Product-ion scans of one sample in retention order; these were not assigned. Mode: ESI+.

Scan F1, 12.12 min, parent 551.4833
big peaks (50-100%): 508.5449. mid-size peaks (15-50%): 481.2630 492.5520 509.5469. small peaks (0-15%): 158.9603 206.1420 213.0205 215.0990 228.2324 265.9612 269.0745 284.3027 430.9118 482.2747 493.5557 494.5661 510.5538 548.5845.

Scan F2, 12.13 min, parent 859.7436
big peaks (50-100%): 226.9507 430.9096. mid-size peaks (15-50%): 157.0976 227.9504 243.9482 265.9612 276.9416 336.9169 341.8883 352.8987 401.9415 413.8846 441.2970 445.0569 566.9005 605.5317 819.6768 857.7755.

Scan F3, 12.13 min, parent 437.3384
big peaks (50-100%): 300.9716 321.8679 435.2239. mid-size peaks (15-50%): 142.0707 146.9958 150.0268 162.9930 226.9492 236.9941 252.8830 283.1186 294.9474 369.8245 373.1533 374.2764 392.8790 434.2932 435.3436.

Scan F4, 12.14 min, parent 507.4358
big peaks (50-100%): 254.2842 256.2624 282.3163 286.3098 437.2461 492.5520. mid-size peaks (15-50%): 215.0908 230.1130 255.2822 258.2782 259.2856 339.4028 438.2509 493.5588 504.3431 504.5136 505.3596 505.5515.

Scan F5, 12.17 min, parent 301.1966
big peaks (50-100%): 213.1049 233.1196 240.2333 284.1746 299.1176 299.1437 299.1995 299.3578.

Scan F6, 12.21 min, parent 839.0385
big peaks (50-100%): 226.9503. mid-size peaks (15-50%): 158.9631 362.9241 430.9115 498.9019 566.8822 634.8780 702.8591. small peaks (0-15%): 265.9615 401.1784 469.9393 517.4581 567.8878 703.8580 770.8448 771.4831 772.4949 775.4379.

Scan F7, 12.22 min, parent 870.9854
big peaks (50-100%): 226.9497. mid-size peaks (15-50%): 158.9613 362.9254 430.9097 566.8902. small peaks (0-15%): 90.9733 135.0001 174.9445 256.9669 357.0359 445.1182 453.0113 498.8974 567.8936 678.8959 739.6086 839.0182 867.7920.

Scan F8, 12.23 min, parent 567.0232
big peaks (50-100%): 226.9509 362.9262 430.9110. mid-size peaks (15-50%): 158.9617 265.9586 294.9395 363.9295 431.9187 530.5283 564.3632 565.3633. small peaks (0-15%): 227.9518 298.1054 302.1557 364.9454 534.3419 564.2356 564.5922.

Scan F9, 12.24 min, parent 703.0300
big peaks (50-100%): 226.9512 430.9148. mid-size peaks (15-50%): 158.9632 362.9219 498.9009 566.8875. small peaks (0-15%): 129.9849 184.8950 197.9854 265.9618 294.9365 366.9132 432.9194 469.9338 634.9236 699.4968 700.1686 701.3966.

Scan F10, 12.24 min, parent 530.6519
big peaks (50-100%): 158.9653 226.9521 528.5527. mid-size peaks (15-50%): 159.9684 171.1341 210.1145 219.0622 257.0951 257.9700 265.9590 314.2130 325.0642 395.2238 430.9142 487.3894 494.5404 496.3252 527.2926.

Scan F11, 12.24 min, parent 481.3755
big peaks (50-100%): 441.2954. mid-size peaks (15-50%): 90.9754 154.1313 197.9767 209.0343 226.9471 288.2733 315.2260 412.2301 413.2003 413.2663 432.0396 442.3047 444.9514 478.2312 478.3041 479.2380 479.7848.

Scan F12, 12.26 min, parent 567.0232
big peaks (50-100%): 226.9506 362.9263. mid-size peaks (15-50%): 158.9635 282.3098 294.9382 430.9140 498.9123 565.3282. small peaks (0-15%): 129.9882 156.9853 265.9622 266.3007 362.9713 363.9227 483.2080 493.5544 530.5276 564.6124.

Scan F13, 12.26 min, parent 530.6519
big peaks (50-100%): 226.9518 362.9265 528.5516. mid-size peaks (15-50%): 139.0719 275.1397 289.2100 321.8027 325.0602 361.1128 362.9831 364.1592 376.2064 384.7018 390.1337 396.9386 464.2920 473.4560 528.2990.

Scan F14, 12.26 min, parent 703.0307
big peaks (50-100%): 158.9646 226.9516 430.9124. mid-size peaks (15-50%): 362.9262 498.8997 566.8908 701.3978. small peaks (0-15%): 204.9837 205.1090 228.0284 245.1708 294.0076 294.9419 394.2041 421.4232 499.2421 510.5530 700.3612.

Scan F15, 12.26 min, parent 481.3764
big peaks (50-100%): 441.2949. mid-size peaks (15-50%): 139.0391 165.0924 185.0751 189.0209 189.0838 209.1208 227.9442 235.9317 276.9348 413.2773 421.2721 433.3312 435.2274 464.5259 478.2373 479.2375 479.7676.

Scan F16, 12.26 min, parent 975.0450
big peaks (50-100%): 226.9493. mid-size peaks (15-50%): 294.9341 362.9270 430.9169 566.8895 838.8521. small peaks (0-15%): 86.9408 204.0788 265.9618 498.8998 516.5097 634.8777 702.8557 704.8666 770.8587 804.8247 809.8587 906.8337.

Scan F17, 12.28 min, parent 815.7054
big peaks (50-100%): 226.9519. mid-size peaks (15-50%): 150.1286 186.0614 209.0342 227.9620 294.9425 321.2065 378.8618 420.9000 430.2999 446.8249 455.3146 461.0387 489.2621 515.8896 658.3997 746.4764 813.7273.

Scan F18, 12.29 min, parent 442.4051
big peaks (50-100%): 129.9871 188.0644 243.1248 275.1096 285.0995 315.1566 335.2682 340.1716 358.3649 375.1646 383.2976 440.2432.

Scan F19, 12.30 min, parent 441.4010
big peaks (50-100%): 439.2365 439.3338. mid-size peaks (15-50%): 123.1182 129.9848 158.9657 201.1048 216.0948 226.9491 236.9900 265.9631 273.0475 304.9726 305.9649 315.1166 315.1650 352.8455 371.1668 438.2383.

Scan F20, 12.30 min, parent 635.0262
big peaks (50-100%): 158.9635 226.9503 362.9255 430.9144. mid-size peaks (15-50%): 569.3193. small peaks (0-15%): 248.2237 294.9368 307.8333 330.3171 333.9615 342.3659 431.9122 498.8988 570.3114 632.4657 632.5867 633.2896 633.4163.

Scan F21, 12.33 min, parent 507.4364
big peaks (50-100%): 254.2862 256.2628 282.3127 283.3191 437.2389 492.5475 493.5483 504.5179. mid-size peaks (15-50%): 240.2850 257.2643 268.3020 286.3107 306.8889 425.9645 441.3040 446.2697 505.5121 505.5413.

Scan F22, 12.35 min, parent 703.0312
big peaks (50-100%): 226.9492 430.9134. mid-size peaks (15-50%): 158.9627 265.9561 362.9290 498.9017 566.8908 701.3927. small peaks (0-15%): 153.1569 159.0434 195.0977 197.9790 255.9443 256.9448 265.1682 294.9393 499.9059 567.8941.

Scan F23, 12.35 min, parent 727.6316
big peaks (50-100%): 685.4357. mid-size peaks (15-50%): 150.1309 162.1271 189.0287 226.9775 252.8754 263.0469 388.8553 402.9143 453.9270 656.3483 686.4453 686.5338 687.4319 687.4749 725.3997 727.6335. small peaks (0-15%): 457.1971.

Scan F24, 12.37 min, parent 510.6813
big peaks (50-100%): 508.5439. small peaks (0-15%): 254.2818 256.2589 258.2788 282.3141 284.2939 286.3108 441.2877 492.5466 507.3222 507.8022 508.3311.

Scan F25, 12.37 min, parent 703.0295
big peaks (50-100%): 226.9498 362.9234 430.9110. mid-size peaks (15-50%): 158.9606 294.9347 431.9226 498.8975 566.8859 701.3850. small peaks (0-15%): 156.9846 197.9760 267.0274 291.8949 298.2795 348.9236 362.9626 364.8794 495.2663.

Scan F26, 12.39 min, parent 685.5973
big peaks (50-100%): 341.0153 355.0665 429.0875 683.4309. mid-size peaks (15-50%): 149.0435 158.9616 207.0346 221.0849 225.0426 239.0952 266.9997 281.0495 285.0071 342.0167 359.0294 360.0287 430.0860 432.0793.

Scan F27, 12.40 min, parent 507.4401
big peaks (50-100%): 254.2806 256.2613 282.3130 437.2333. mid-size peaks (15-50%): 226.9460 257.2659 258.2802 284.2950 372.1598 419.2391 441.2933 442.3020 459.2535 492.5494 493.5452 499.8183 504.8228 505.5137.

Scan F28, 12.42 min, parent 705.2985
big peaks (50-100%): 226.9508 430.9137. mid-size peaks (15-50%): 158.9638 362.9257 439.2036 495.2615 496.2668 498.9042 551.3307 566.8875 663.4569 664.4630. small peaks (0-15%): 294.9330 401.9430 432.9252 552.3301 607.3984 634.8820.

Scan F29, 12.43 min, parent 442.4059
big peaks (50-100%): 155.0692 158.9611 189.1251 197.2024 214.1081 261.1280 286.3043 303.1393 315.1616 355.0964 359.2101 384.9872 399.2497 402.2889 406.2255 439.3334. mid-size peaks (15-50%): 260.9769 289.1765.

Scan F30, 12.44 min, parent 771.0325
big peaks (50-100%): 226.9512. mid-size peaks (15-50%): 158.9626 362.9269 430.9131 498.8973 566.8878 634.8667. small peaks (0-15%): 90.9755 108.0788 129.9896 159.9736 227.9549 431.9309 499.9038 506.8693 702.8601 750.1138 769.4196.

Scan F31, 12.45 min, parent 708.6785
big peaks (50-100%): 495.2664 663.4544 705.1301 706.1330 707.1276. mid-size peaks (15-50%): 226.9523 362.9341 439.2038 496.2729 551.3278 552.3267 664.4571. small peaks (0-15%): 366.4069 440.2013 607.3860 608.3870 665.4590 706.4422.

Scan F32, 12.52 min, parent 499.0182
big peaks (50-100%): 227.0054. mid-size peaks (15-50%): 159.0018 363.0103. small peaks (0-15%): 184.9535 228.0069 231.1487 295.0055 311.2956 317.2007 321.2290 373.2284 432.0298 455.4179 456.4240 496.6585 497.3742 497.4298 499.0172.

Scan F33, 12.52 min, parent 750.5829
big peaks (50-100%): 709.5455 711.5453. mid-size peaks (15-50%): 158.9976 227.0061 710.5488 712.5438. small peaks (0-15%): 266.0289 347.0211 431.0233 567.0089 613.4889 658.4890 693.5146 694.5084 709.7270 713.5533 747.0171 748.0204.

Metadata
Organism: Cyanobacteria
Mass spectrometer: maXis
Preparation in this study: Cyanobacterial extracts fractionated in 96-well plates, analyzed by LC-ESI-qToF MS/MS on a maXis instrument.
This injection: method: LC-ESI-qToF MS/MS, maXis
Study: Cyanobacteria
